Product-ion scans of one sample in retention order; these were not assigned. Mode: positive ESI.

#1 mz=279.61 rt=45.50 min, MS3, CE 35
263.4664 100

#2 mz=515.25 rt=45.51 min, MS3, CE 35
354.2079 16
371.2693 100
395.4462 6
413.2650 5
442.3636 17
453.3693 5
461.3389 5
469.2107 12
479.3914 51
480.4470 6
497.2399 80
498.2245 17

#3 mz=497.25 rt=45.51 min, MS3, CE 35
266.1301 10
296.2207 12
367.2855 8
369.4303 6
371.1917 15
392.3964 6
410.3403 18
415.3696 19
424.4195 40
452.9801 8
461.4771 8
467.1016 11
479.2769 100
480.5572 25

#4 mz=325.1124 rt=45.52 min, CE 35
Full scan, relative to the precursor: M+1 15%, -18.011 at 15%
126.9951 4
144.8445 6
162.9222 17
217.0027 6
223.2684 4
235.1430 5
252.9867 11
258.7615 16
268.1271 100
269.1708 67
270.9364 18
288.3471 13
288.9962 99
307.0354 24

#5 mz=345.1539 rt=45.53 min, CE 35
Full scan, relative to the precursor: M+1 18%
127.0015 7
164.9993 14
166.0054 15
182.9517 100
183.9008 79
200.9511 26
202.0349 15
246.1038 7
278.0593 5
278.8904 47
279.8192 43
291.1892 11
292.0601 33
310.1304 10
327.1082 16
328.2047 33

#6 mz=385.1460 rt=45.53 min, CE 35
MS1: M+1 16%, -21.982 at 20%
223.1145 5
265.2177 10
277.0332 5
295.1628 100
325.1333 25
349.0628 5
367.1765 33

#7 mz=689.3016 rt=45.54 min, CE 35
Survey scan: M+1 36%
204.1563 12
205.2004 8
249.7362 18
251.2260 5
273.1897 10
275.0674 36
276.0949 35
345.0418 100
375.1208 4
376.3398 13
401.1319 4
417.0703 17
421.4913 8
440.2482 6
453.3905 6
478.3757 5
495.3104 7
497.4764 30
508.2362 4
509.4023 8
518.2183 15
523.4191 36
524.5307 17
542.3089 29
543.3269 33
576.4162 5
582.5072 7
617.1339 5
635.4132 5
640.8452 5
645.6057 8
652.8331 6
671.2762 69

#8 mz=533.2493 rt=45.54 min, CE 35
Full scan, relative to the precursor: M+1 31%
371.2188 23
479.3812 8
497.2977 20
515.2996 100

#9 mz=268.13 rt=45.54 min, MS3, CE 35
167.2408 10
212.1059 100
252.2147 15

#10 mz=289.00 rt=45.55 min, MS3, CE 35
87.2019 100
177.2823 29
180.9051 37
183.0061 10
187.2226 27
223.1037 62
225.0010 47
242.4962 32
252.9538 43
271.1936 59

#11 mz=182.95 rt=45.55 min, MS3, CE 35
136.9799 22
165.1591 100

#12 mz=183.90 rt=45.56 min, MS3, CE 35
138.1765 14
166.0588 100

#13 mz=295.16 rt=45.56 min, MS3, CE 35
198.8074 10
223.0526 100
276.8766 6
277.5387 6
286.6089 6

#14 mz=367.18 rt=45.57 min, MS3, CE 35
166.7089 4
190.9046 6
223.1445 34
265.5456 9
279.2314 20
294.9494 8
301.1085 8
305.1728 13
307.1232 37
309.3947 7
331.3172 9
337.1167 21
349.2325 100

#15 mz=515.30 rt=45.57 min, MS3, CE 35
298.1528 6
353.6008 9
371.2296 100
395.5344 4
452.3552 5
479.3124 32
497.2283 30
498.1456 11

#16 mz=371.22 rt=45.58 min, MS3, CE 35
298.1588 18
306.9688 4
353.3612 5
354.1851 100

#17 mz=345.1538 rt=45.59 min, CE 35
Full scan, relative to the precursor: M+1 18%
126.9798 5
184.9704 35
202.9896 30
229.9586 7
285.1131 15
293.0620 20
311.1562 30
329.1755 100

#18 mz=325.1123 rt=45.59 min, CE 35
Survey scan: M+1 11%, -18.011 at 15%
126.9907 4
144.9087 5
162.8605 11
252.9196 10
258.1829 5
258.8114 14
268.1664 100
269.2407 49
270.9825 23
279.1912 6
288.8394 93
307.1252 20
308.1714 4

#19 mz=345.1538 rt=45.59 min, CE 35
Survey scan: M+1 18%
126.9448 6
138.0090 6
156.0204 6
165.1288 10
166.0433 17
182.8181 72
183.9016 100
200.8461 20
201.8796 29
264.0742 5
279.7610 90
292.0695 63
310.0479 23
328.0963 71
329.1715 5

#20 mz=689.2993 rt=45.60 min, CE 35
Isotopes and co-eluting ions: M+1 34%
200.9350 6
204.1458 10
205.1108 10
249.2146 8
275.2532 25
276.2610 15
278.8870 12
291.2306 13
309.1809 21
321.1371 5
322.3048 9
327.2087 19
345.0367 100
376.3998 6
399.0890 13
419.1487 7
453.1457 10
468.4360 14
485.9972 8
491.2716 8
496.4711 17
523.4668 7
524.5624 43
526.5165 10
527.3391 12
541.5575 8
542.5556 49
543.4925 11
568.9780 9
635.4821 25
641.5478 7
647.2646 10
652.9191 30
670.8235 66
671.5931 45
672.4649 11

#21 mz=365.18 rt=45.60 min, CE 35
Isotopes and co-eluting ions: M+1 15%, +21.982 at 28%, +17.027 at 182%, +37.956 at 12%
184.9596 9
204.9464 14
247.0930 10
269.0717 7
275.1467 6
294.1281 4
311.3047 100
319.1844 9
326.8579 18
329.1858 7
338.3739 19
346.7127 96
347.3775 85
348.3701 17

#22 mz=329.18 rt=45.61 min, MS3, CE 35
127.0245 7
185.0713 31
228.2944 4
229.2303 13
230.1810 10
283.2311 25
285.0791 62
293.1615 9
301.1682 24
311.1564 100

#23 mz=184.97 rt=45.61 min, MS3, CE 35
84.8991 8
121.1585 39
139.0068 100
149.1107 34
156.9429 18
167.1037 29

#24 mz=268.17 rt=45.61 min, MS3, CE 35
99.6434 36
211.9988 100

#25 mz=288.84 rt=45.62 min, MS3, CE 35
197.0593 100
242.9903 67

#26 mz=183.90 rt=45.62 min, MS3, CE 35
155.7010 15
166.0926 100
175.2340 29

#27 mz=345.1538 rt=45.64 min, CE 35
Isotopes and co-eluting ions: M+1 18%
126.8894 10
182.8735 6
185.0043 43
202.1389 5
202.9567 29
265.0544 4
285.0838 7
293.0228 29
311.2048 36
329.2079 100

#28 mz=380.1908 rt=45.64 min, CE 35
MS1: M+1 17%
292.2512 5
311.1622 66
345.1907 6
346.9540 100
364.1252 9
365.0460 59

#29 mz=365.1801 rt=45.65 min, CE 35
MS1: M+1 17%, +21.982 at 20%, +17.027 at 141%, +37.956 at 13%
275.0768 11
277.2287 12
310.8898 16
321.1780 5
346.8725 100

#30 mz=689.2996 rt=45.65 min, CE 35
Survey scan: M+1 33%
201.0010 5
204.1718 7
249.1744 10
250.1736 6
275.0666 12
291.0339 10
309.1456 45
322.1570 15
324.3985 4
345.0872 100
399.0041 12
417.2968 20
453.2068 8
477.8055 14
495.4092 9
496.2870 7
497.7433 10
508.5515 11
524.5438 28
525.4097 9
527.3765 37
541.6894 29
542.2984 16
543.3963 8
568.2859 5
569.0806 7
617.0288 6
629.2322 15
634.9250 22
645.2516 6
653.1932 31
668.8934 5
669.5936 7
671.3303 84
672.7894 9

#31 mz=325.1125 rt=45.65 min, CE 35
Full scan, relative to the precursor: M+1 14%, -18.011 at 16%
126.8261 7
229.1500 5
253.0528 7
259.0191 15
265.2134 5
268.1295 72
269.2406 49
271.1305 25
288.9074 100
307.2114 24

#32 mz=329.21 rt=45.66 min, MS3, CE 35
157.2806 4
185.1103 45
202.7277 9
241.2289 5
252.3704 6
255.3258 4
265.2977 6
267.2185 5
285.0822 48
285.6857 11
293.2575 12
301.0757 11
311.2506 100

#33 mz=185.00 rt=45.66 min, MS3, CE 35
120.8757 14
139.0494 100
148.8148 14
157.0597 24
167.0437 9

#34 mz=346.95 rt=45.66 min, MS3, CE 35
108.9865 13
127.0765 15
185.1146 100
202.9794 83
239.1604 26
265.4027 18
293.0408 68
311.0730 27
329.1771 30

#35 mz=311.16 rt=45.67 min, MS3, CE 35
126.8550 4
163.0613 7
185.0135 12
201.1659 9
217.1241 7
229.2387 7
237.1666 4
247.1120 13
265.2040 14
275.0775 15
293.2084 100

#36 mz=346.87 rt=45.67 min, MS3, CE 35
142.0763 34
202.1991 33
207.0744 30
287.1678 100
316.0411 46
328.9111 27
330.1173 42

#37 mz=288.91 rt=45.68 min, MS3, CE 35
189.0900 76
222.8613 81
229.2043 100

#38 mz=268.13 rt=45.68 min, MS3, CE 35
212.0839 100
252.3130 12

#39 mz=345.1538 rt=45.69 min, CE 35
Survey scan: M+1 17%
127.0175 6
165.0724 15
182.9395 100
200.8704 29
245.1738 5
278.1205 10
278.7326 45
291.0686 49
309.1074 18
327.1646 38

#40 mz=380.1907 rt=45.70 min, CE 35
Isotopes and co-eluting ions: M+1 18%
292.1325 5
311.1801 60
346.9235 100
364.8224 67

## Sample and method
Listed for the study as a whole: food metagenome, blank sample
MS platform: LTQ-FT (Thermo Fisher Scientific)
This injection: food: Honey; organism: food metagenome
Title: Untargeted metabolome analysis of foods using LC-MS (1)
